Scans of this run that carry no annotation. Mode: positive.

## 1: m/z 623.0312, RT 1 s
{(269.998 12)|(393.969 20)|(415.973 14)|(455.988 18)|(457.978 13)|(475.993 22)|(477.987 12)|(540.005 61)|(558.016 60)|(623.032 100)}

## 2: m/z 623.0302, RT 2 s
{(393.968 16)|(413.980 16)|(415.974 18)|(455.984 29)|(457.977 17)|(475.992 26)|(477.990 32)|(540.005 87)|(558.014 38)|(623.029 100)}

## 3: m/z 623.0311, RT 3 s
{(204.972 13)|(331.951 19)|(393.970 48)|(413.978 20)|(415.971 23)|(455.986 26)|(477.989 59)|(540.006 100)|(558.015 43)|(623.030 96)}

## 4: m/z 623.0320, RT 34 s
{(331.953 11)|(351.959 12)|(393.969 25)|(415.968 14)|(455.984 27)|(475.994 23)|(477.988 27)|(540.006 100)|(558.018 27)|(623.029 67)}

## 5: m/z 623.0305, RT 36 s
{(333.950 21)|(393.976 25)|(415.971 23)|(455.988 31)|(475.993 36)|(477.989 47)|(540.006 77)|(558.017 25)|(559.012 20)|(623.034 100)}

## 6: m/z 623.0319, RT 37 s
{(351.960 16)|(393.972 27)|(415.974 20)|(455.987 20)|(475.989 25)|(477.985 36)|(540.006 90)|(541.006 19)|(558.014 35)|(623.031 100)}

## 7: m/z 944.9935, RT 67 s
{(408.401 34)|(697.717 37)|(708.803 32)|(732.673 31)|(778.989 37)|(779.111 30)|(788.690 32)|(900.584 30)|(915.300 38)|(944.986 100)}

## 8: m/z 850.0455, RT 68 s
{(204.062 10)|(229.005 11)|(281.046 12)|(583.986 12)|(649.745 11)|(657.006 11)|(725.733 12)|(756.201 12)|(808.001 100)|(809.116 11)}

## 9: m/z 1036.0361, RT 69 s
{(115.038 32)|(116.043 16)|(223.055 13)|(526.496 14)|(692.817 10)|(719.646 10)|(796.755 11)|(818.492 9)|(943.989 100)|(944.990 19)}

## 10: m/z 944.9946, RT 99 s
{(115.037 100)|(197.041 39)|(441.292 39)|(592.825 40)|(594.884 32)|(622.071 47)|(662.766 46)|(760.426 41)|(808.655 34)|(944.988 68)}

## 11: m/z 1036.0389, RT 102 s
{(112.033 7)|(112.063 10)|(115.037 18)|(115.058 7)|(132.986 7)|(413.267 10)|(685.750 9)|(716.721 7)|(943.989 100)|(944.990 11)}

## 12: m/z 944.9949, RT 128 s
{(487.877 61)|(567.882 74)|(567.915 65)|(594.690 73)|(741.806 100)|(750.685 80)|(809.724 86)|(859.357 59)|(942.698 59)|(942.930 78)}

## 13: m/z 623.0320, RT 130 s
{(311.941 16)|(393.967 23)|(455.988 30)|(457.979 16)|(475.994 18)|(477.986 23)|(540.005 84)|(541.007 20)|(558.014 26)|(623.031 100)}

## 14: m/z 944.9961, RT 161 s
{(203.055 34)|(336.917 30)|(386.946 34)|(627.403 31)|(629.735 40)|(631.817 30)|(644.012 46)|(739.674 45)|(815.634 31)|(944.995 100)}

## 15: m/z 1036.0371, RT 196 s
{(115.036 36)|(243.102 13)|(246.092 10)|(438.179 10)|(644.009 10)|(805.877 11)|(943.990 100)|(944.984 23)|(945.979 11)|(946.036 20)}

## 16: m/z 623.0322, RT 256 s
{(413.979 21)|(415.971 21)|(455.989 15)|(457.988 13)|(475.991 15)|(477.985 69)|(540.002 90)|(541.006 18)|(558.017 26)|(623.029 100)}

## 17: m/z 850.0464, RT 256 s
{(115.032 12)|(134.924 13)|(166.980 21)|(225.052 13)|(281.136 15)|(509.027 14)|(626.915 12)|(644.920 18)|(807.997 100)|(808.998 33)}

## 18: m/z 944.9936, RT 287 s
{(82.943 81)|(321.275 94)|(375.901 78)|(413.244 83)|(457.120 87)|(568.649 89)|(592.888 100)|(644.032 81)|(711.563 78)|(767.277 89)}

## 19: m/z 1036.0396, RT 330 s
{(115.038 25)|(116.072 13)|(218.037 10)|(413.269 26)|(414.279 10)|(919.226 12)|(943.613 13)|(943.989 100)|(944.990 25)|(945.202 12)}

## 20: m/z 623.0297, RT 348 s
{(290.926 13)|(331.953 14)|(455.987 40)|(475.989 18)|(477.986 28)|(540.004 100)|(541.008 17)|(558.017 17)|(602.018 13)|(623.033 80)}

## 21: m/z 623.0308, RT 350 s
{(331.950 16)|(354.940 17)|(393.968 28)|(455.995 16)|(475.991 24)|(477.989 48)|(478.035 17)|(540.006 100)|(558.012 21)|(623.031 78)}

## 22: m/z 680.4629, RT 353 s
{(163.180 33)|(169.018 32)|(292.875 29)|(356.833 43)|(413.252 30)|(443.537 31)|(507.034 29)|(597.952 30)|(623.014 30)|(680.466 100)}

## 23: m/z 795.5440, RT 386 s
{(81.070 13)|(115.960 12)|(130.997 10)|(337.041 11)|(512.761 14)|(534.581 11)|(629.057 11)|(779.045 11)|(793.543 12)|(795.542 100)}

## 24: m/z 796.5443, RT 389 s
{(156.983 32)|(176.136 34)|(184.077 32)|(222.975 32)|(345.147 30)|(349.243 34)|(560.036 29)|(572.990 32)|(605.040 32)|(796.551 100)}

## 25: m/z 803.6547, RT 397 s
{(96.924 16)|(120.082 15)|(184.075 100)|(330.768 12)|(381.262 15)|(418.876 13)|(448.971 17)|(526.167 12)|(595.020 13)|(801.691 13)}

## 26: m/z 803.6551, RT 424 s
{(87.028 14)|(95.105 10)|(184.074 100)|(184.099 13)|(186.081 13)|(265.262 10)|(319.176 11)|(368.713 10)|(397.365 10)|(488.936 12)}

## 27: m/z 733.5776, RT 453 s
{(101.068 13)|(139.077 13)|(158.018 11)|(184.073 100)|(185.074 20)|(308.303 11)|(622.017 13)|(633.577 16)|(667.082 11)|(731.361 12)}

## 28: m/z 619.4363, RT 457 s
{(264.264 34)|(415.967 28)|(477.988 66)|(529.758 23)|(540.007 100)|(541.019 28)|(549.208 24)|(558.010 35)|(581.041 26)|(619.430 23)}

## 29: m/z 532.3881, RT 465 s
{(95.086 31)|(131.002 33)|(145.047 40)|(211.208 38)|(247.204 32)|(315.225 33)|(382.812 37)|(403.288 37)|(480.346 34)|(532.388 100)}

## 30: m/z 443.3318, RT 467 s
{(109.105 11)|(121.066 12)|(140.063 10)|(142.953 12)|(157.085 9)|(256.889 9)|(297.170 8)|(321.235 9)|(341.203 10)|(443.335 100)}

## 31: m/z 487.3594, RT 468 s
{(184.075 14)|(227.042 12)|(264.291 13)|(285.207 13)|(310.205 18)|(345.206 13)|(371.214 13)|(442.341 20)|(484.318 13)|(487.359 100)}

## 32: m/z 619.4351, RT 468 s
{(168.002 24)|(268.926 22)|(393.969 41)|(415.969 23)|(455.990 31)|(475.984 36)|(477.992 58)|(540.005 100)|(558.017 40)|(619.433 80)}

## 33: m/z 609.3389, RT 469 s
{(208.111 7)|(254.162 8)|(258.874 11)|(264.166 8)|(285.006 8)|(288.092 7)|(307.233 10)|(315.193 7)|(530.361 8)|(609.336 100)}

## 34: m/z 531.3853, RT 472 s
{(183.094 12)|(184.947 13)|(259.089 9)|(289.964 10)|(304.161 11)|(321.132 12)|(359.003 12)|(363.309 13)|(413.257 13)|(531.386 100)}

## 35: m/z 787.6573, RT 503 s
{(141.169 15)|(157.125 15)|(184.073 100)|(185.077 23)|(201.105 13)|(367.325 13)|(377.136 13)|(504.236 15)|(606.554 12)|(687.637 16)}

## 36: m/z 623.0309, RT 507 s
{(252.268 29)|(264.265 50)|(270.919 17)|(311.946 18)|(329.957 19)|(414.846 16)|(477.994 42)|(540.006 58)|(558.012 41)|(623.028 100)}

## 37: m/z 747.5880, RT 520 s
{(124.935 11)|(146.981 15)|(184.073 100)|(267.272 12)|(411.069 15)|(578.514 12)|(603.527 23)|(605.546 35)|(609.695 12)|(617.247 11)}

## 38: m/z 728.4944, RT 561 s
{(117.090 20)|(175.131 19)|(184.073 100)|(186.125 28)|(203.123 19)|(215.145 24)|(291.226 16)|(589.520 40)|(726.504 19)|(728.493 28)}

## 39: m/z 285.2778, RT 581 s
{(130.066 10)|(146.061 22)|(147.067 33)|(166.846 9)|(174.058 10)|(175.063 46)|(186.055 100)|(187.056 21)|(188.073 29)|(202.082 12)}

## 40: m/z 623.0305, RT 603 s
{(264.269 100)|(265.268 13)|(282.280 24)|(283.287 13)|(415.971 16)|(475.996 10)|(477.983 15)|(540.008 26)|(558.013 12)|(623.029 31)}

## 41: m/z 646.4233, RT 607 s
{(252.269 27)|(262.249 21)|(264.271 100)|(282.277 21)|(549.483 17)|(630.620 40)|(631.637 16)|(632.626 16)|(632.712 15)|(646.418 23)}

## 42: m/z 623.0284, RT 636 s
{(264.267 100)|(265.271 37)|(282.280 59)|(475.997 26)|(477.986 48)|(540.003 93)|(558.012 34)|(619.364 37)|(621.367 33)|(623.032 97)}

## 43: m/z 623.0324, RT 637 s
{(264.269 98)|(265.269 25)|(300.290 28)|(347.967 27)|(415.968 33)|(455.990 49)|(477.992 29)|(540.006 48)|(620.369 26)|(623.027 100)}

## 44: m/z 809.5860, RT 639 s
{(87.044 35)|(145.086 37)|(200.121 33)|(203.126 100)|(206.140 26)|(229.145 71)|(258.162 65)|(261.164 38)|(319.213 38)|(689.629 28)}

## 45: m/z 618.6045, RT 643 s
{(89.996 21)|(264.268 100)|(393.976 30)|(478.970 20)|(538.076 22)|(540.008 27)|(558.005 23)|(568.100 21)|(615.586 21)|(616.582 22)}

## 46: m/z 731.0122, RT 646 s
{(157.119 30)|(158.127 21)|(184.073 100)|(206.141 31)|(215.167 15)|(293.206 14)|(603.399 19)|(617.517 14)|(727.512 14)|(727.960 25)}

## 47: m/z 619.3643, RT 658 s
{(264.269 24)|(265.271 20)|(332.303 20)|(351.987 20)|(362.309 24)|(540.002 55)|(602.572 22)|(616.577 20)|(617.568 34)|(619.364 100)}

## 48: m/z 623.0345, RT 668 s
{(168.000 31)|(227.991 32)|(264.266 55)|(278.277 32)|(477.981 47)|(540.017 100)|(574.379 35)|(620.363 81)|(621.360 41)|(623.026 80)}

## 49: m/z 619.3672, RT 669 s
{(264.265 100)|(351.958 73)|(455.993 48)|(477.986 61)|(496.012 49)|(540.000 67)|(559.507 41)|(616.554 57)|(617.563 54)|(619.369 74)}

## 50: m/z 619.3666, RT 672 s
{(128.050 17)|(264.269 19)|(269.272 18)|(291.950 30)|(455.991 19)|(477.981 24)|(540.006 28)|(559.514 19)|(616.565 25)|(619.364 100)}

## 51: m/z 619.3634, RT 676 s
{(252.268 45)|(262.251 84)|(264.271 63)|(371.260 57)|(477.995 75)|(540.010 69)|(616.576 71)|(617.394 67)|(617.463 63)|(619.364 100)}

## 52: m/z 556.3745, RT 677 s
{(218.060 47)|(255.231 52)|(262.917 47)|(327.209 55)|(337.180 94)|(467.321 57)|(503.977 50)|(510.396 47)|(553.839 53)|(554.560 100)}

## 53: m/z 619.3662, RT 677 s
{(262.247 23)|(264.265 32)|(265.280 20)|(477.987 21)|(503.718 18)|(540.007 30)|(541.020 20)|(558.024 20)|(616.560 18)|(619.361 100)}

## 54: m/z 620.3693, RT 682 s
{(236.237 30)|(251.249 35)|(264.268 66)|(282.278 31)|(365.363 31)|(380.316 35)|(490.280 36)|(559.515 46)|(618.596 80)|(620.373 100)}

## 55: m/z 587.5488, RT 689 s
{(186.125 17)|(201.125 16)|(363.249 14)|(365.009 14)|(411.255 14)|(482.024 18)|(546.956 14)|(584.614 28)|(585.382 14)|(587.547 100)}

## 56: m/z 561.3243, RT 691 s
{(240.277 22)|(240.943 21)|(261.182 20)|(310.310 28)|(324.300 20)|(408.807 19)|(515.315 27)|(559.381 67)|(559.513 100)|(561.325 97)}

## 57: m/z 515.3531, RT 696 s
{(90.977 16)|(162.994 16)|(255.054 16)|(336.815 21)|(381.002 13)|(387.188 13)|(411.263 13)|(469.382 14)|(513.540 13)|(515.355 100)}

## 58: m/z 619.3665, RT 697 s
{(117.097 19)|(204.974 21)|(253.203 18)|(262.259 22)|(379.970 17)|(415.887 23)|(477.991 18)|(540.007 30)|(558.021 18)|(619.367 100)}

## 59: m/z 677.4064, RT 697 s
{(203.127 12)|(252.274 14)|(319.066 13)|(550.355 14)|(563.428 12)|(597.952 12)|(674.429 16)|(675.553 21)|(675.638 17)|(677.407 100)}

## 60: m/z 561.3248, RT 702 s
{(181.080 12)|(226.950 15)|(227.204 13)|(242.284 14)|(330.837 13)|(356.856 15)|(558.851 17)|(559.375 37)|(559.513 65)|(561.324 100)}

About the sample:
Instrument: maXis
Study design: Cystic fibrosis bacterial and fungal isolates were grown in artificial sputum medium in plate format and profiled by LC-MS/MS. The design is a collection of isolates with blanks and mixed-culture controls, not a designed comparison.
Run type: blank
Data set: CF Strains ASM Media
Keywords: Cystic Fibrosis, isolates, pathogen
